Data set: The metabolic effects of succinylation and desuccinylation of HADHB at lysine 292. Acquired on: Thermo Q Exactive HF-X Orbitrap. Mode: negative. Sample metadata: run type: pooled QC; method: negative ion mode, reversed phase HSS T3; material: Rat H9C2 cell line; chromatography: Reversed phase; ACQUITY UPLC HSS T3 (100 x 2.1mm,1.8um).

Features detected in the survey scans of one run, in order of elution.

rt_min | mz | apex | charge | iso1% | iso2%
1.25 | 208.9821 | 2.3e6 | - | - | -
1.25 | 190.0421 | 2.3e6 | - | - | -
1.25 | 263.0433 | 2.2e6 | - | - | -
1.25 | 190.0711 | 1.4e6 | - | - | -
1.25 | 201.0376 | 1.4e6 | - | - | -
1.25 | 84.0080 | 1.3e6 | - | - | -
1.25 | 118.0217 | 1.2e6 | - | - | -
1.25 | 536.7850 | 1.0e6 | - | - | -
1.25 | 170.9011 | 8.3e5 | - | - | -
1.26 | 89.0281 | 5.1e6 | - | - | -
1.26 | 146.9822 | 3.2e6 | - | - | -
1.26 | 365.0488 | 8.2e5 | - | - | -
1.27 | 89.0296 | 1.9e6 | - | - | -
1.27 | 148.9788 | 1.3e6 | - | - | -
1.29 | 305.0684 | 6.4e6 | - | - | -
1.29 | 171.0270 | 3.3e6 | - | - | -
1.29 | 170.0230 | 2.9e6 | - | - | -
1.29 | 662.1012 | 1.9e6 | - | - | -
1.29 | 424.9758 | 1.3e6 | - | - | -
1.29 | 588.0737 | 1.1e6 | - | - | -
1.29 | 305.5689 | 1.0e6 | - | - | -
1.29 | 88.9869 | 8.0e5 | - | - | -
1.29 | 89.0426 | 5.6e5 | - | - | -
1.30 | 289.0088 | 5.0e6 | 2 | 23 | -
1.30 | 240.4844 | 1.2e6 | - | - | -
1.30 | 172.0197 | 8.3e5 | - | - | -
1.30 | 201.1238 | 8.0e5 | - | - | -
1.30 | 191.0554 | 6.4e5 | - | - | -
1.31 | 238.0248 | 2.1e6 | - | - | -
1.31 | 300.0254 | 1.9e6 | - | - | -
1.31 | 320.0580 | 1.8e6 | - | - | -
1.31 | 576.9063 | 1.2e6 | - | - | -
1.31 | 115.0582 | 8.8e5 | - | - | -
1.32 | 130.0496 | 3.1e6 | - | - | -
1.32 | 380.0607 | 3.0e6 | - | - | -
1.32 | 221.0664 | 2.3e6 | - | - | -
1.32 | 142.0501 | 1.4e6 | - | - | -
1.32 | 159.0651 | 1.0e6 | - | - | -
1.32 | 328.8034 | 7.4e5 | - | - | -
1.34 | 218.1030 | 5.6e6 | 1 | 9 | -
